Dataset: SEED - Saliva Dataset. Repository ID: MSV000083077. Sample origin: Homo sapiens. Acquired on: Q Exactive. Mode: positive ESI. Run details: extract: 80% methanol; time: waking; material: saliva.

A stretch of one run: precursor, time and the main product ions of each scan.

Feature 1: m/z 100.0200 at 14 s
-----
58.954 / 100;
58.998 / 33;
59.955 / 8;
59.999 / 3;
76.964 / 3;
77.009 / 27;
78.010 / 2;
82.014 / 40;
83.014 / 3;
95.019 / 5
-----

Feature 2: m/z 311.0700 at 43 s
-----
70.066 / 8;
127.166 / 6;
176.229 / 6;
311.074 / 100
-----

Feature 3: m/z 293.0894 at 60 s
-----
55.974 / 4;
56.965 / 5;
120.110 / 6;
145.017 / 5;
163.028 / 45;
189.044 / 7;
201.044 / 6;
207.054 / 9;
221.070 / 25;
247.085 / 100;
263.082 / 8;
265.097 / 73;
293.093 / 8
-----

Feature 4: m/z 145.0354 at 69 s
-----
84.960 / 12;
97.008 / 6;
104.009 / 3;
121.966 / 3;
122.019 / 100;
145.035 / 2
-----

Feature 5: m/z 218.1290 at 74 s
-----
84.960 / 12;
87.044 / 100;
87.958 / 4;
123.967 / 5;
201.102 / 7;
218.129 / 21
-----

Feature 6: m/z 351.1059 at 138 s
-----
70.066 / 15;
87.044 / 55;
89.060 / 8;
351.105 / 100
-----

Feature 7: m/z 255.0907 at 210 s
-----
56.965 / 9;
69.070 / 2;
84.960 / 100;
93.070 / 2;
102.971 / 10;
107.086 / 2;
120.981 / 4;
135.117 / 8;
158.928 / 8;
176.939 / 8;
204.934 / 10;
227.072 / 2;
227.095 / 4;
232.929 / 15;
250.939 / 9;
255.090 / 35
-----

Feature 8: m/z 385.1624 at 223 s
-----
70.065 / 75;
71.049 / 44;
80.055 / 50;
89.060 / 100;
133.086 / 90;
142.090 / 61;
193.146 / 45;
367.455 / 54
-----

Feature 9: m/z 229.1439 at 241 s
-----
59.050 / 18;
67.055 / 29;
70.065 / 26;
81.070 / 34;
84.960 / 19;
91.055 / 20;
95.086 / 21;
147.117 / 48;
210.185 / 42;
229.144 / 100
-----

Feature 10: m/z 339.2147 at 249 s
-----
56.965 / 11;
85.029 / 6;
97.028 / 2;
99.044 / 3;
141.054 / 3;
198.019 / 3;
207.033 / 11;
225.044 / 100;
226.047 / 7;
243.054 / 51;
339.215 / 5
-----

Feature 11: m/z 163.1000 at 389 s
-----
71.930 / 4;
72.937 / 34;
90.948 / 14;
100.024 / 4;
105.034 / 12;
113.964 / 100;
131.974 / 44;
154.990 / 3;
163.098 / 29
-----

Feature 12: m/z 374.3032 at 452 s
-----
57.070 / 10;
61.936 / 5;
101.984 / 5;
118.069 / 6;
142.897 / 5;
263.047 / 42;
319.110 / 30;
374.304 / 100
-----

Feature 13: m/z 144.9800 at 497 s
-----
62.930 / 17;
103.956 / 11;
121.966 / 100;
144.982 / 5
-----

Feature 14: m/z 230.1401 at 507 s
-----
53.074 / 6;
58.066 / 8;
64.070 / 5;
148.087 / 10;
164.040 / 7;
189.113 / 10;
208.797 / 7;
230.142 / 100
-----

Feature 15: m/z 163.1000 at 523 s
-----
71.930 / 3;
72.937 / 30;
90.948 / 10;
105.033 / 3;
112.967 / 3;
113.964 / 100;
122.071 / 5;
123.079 / 3;
131.974 / 42;
133.953 / 3;
154.990 / 3;
163.098 / 75
-----

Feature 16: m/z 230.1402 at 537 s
-----
74.894 / 6;
84.103 / 5;
148.087 / 27;
172.086 / 10;
189.113 / 8;
230.142 / 100
-----

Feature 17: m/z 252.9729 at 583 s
-----
85.891 / 4;
115.964 / 100;
133.975 / 23;
229.957 / 18
-----
